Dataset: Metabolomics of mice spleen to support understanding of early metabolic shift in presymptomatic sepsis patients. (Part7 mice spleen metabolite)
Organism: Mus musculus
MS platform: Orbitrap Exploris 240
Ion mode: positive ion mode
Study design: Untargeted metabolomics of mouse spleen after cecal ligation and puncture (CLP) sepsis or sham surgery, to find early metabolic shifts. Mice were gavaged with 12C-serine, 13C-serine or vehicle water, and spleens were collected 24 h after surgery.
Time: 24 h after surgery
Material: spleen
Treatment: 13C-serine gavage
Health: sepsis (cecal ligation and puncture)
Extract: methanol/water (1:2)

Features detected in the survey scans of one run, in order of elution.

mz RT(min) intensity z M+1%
298.137 5.53 4.4e5 - -
343.022 5.53 4.3e5 - -
650.375 5.53 3.7e5 2 58
556.345 5.53 3.5e5 - -
69.034 5.53 3.4e5 - -
187.108 5.53 3.2e5 - -
539.107 5.53 3.1e5 - -
225.087 5.53 3.0e5 - -
422.238 5.53 2.8e5 - -
689.347 5.54 7.8e5 1 31
509.314 5.54 6.1e5 - -
276.155 5.54 5.0e5 - -
360.214 5.54 3.9e5 - -
369.717 5.54 2.9e5 - -
215.139 5.55 2.8e6 - -
134.081 5.55 1.6e6 - -
251.106 5.55 1.5e6 - -
227.139 5.55 1.5e6 - -
171.113 5.55 1.2e6 - -
565.675 5.55 1.1e6 3 91
255.132 5.55 1.0e6 - -
474.304 5.55 9.7e5 1 20
676.386 5.55 6.7e5 3 92
389.251 5.55 6.4e5 - -
403.230 5.55 4.7e5 - -
268.127 5.55 4.3e5 - -
209.102 5.55 4.1e5 - -
569.267 5.55 3.2e5 - -
149.060 5.56 2.4e6 1 9
418.266 5.56 2.3e6 1 20
266.011 5.56 1.3e6 - -
550.163 5.56 1.3e6 1 34
421.256 5.56 1.2e6 - -
246.145 5.56 9.5e5 - -
634.336 5.56 5.2e5 - -
714.235 5.56 5.0e5 - -
317.182 5.56 3.8e5 - -
406.680 5.57 2.4e6 2 42
188.068 5.57 2.4e6 - -
350.184 5.57 2.3e6 2 30
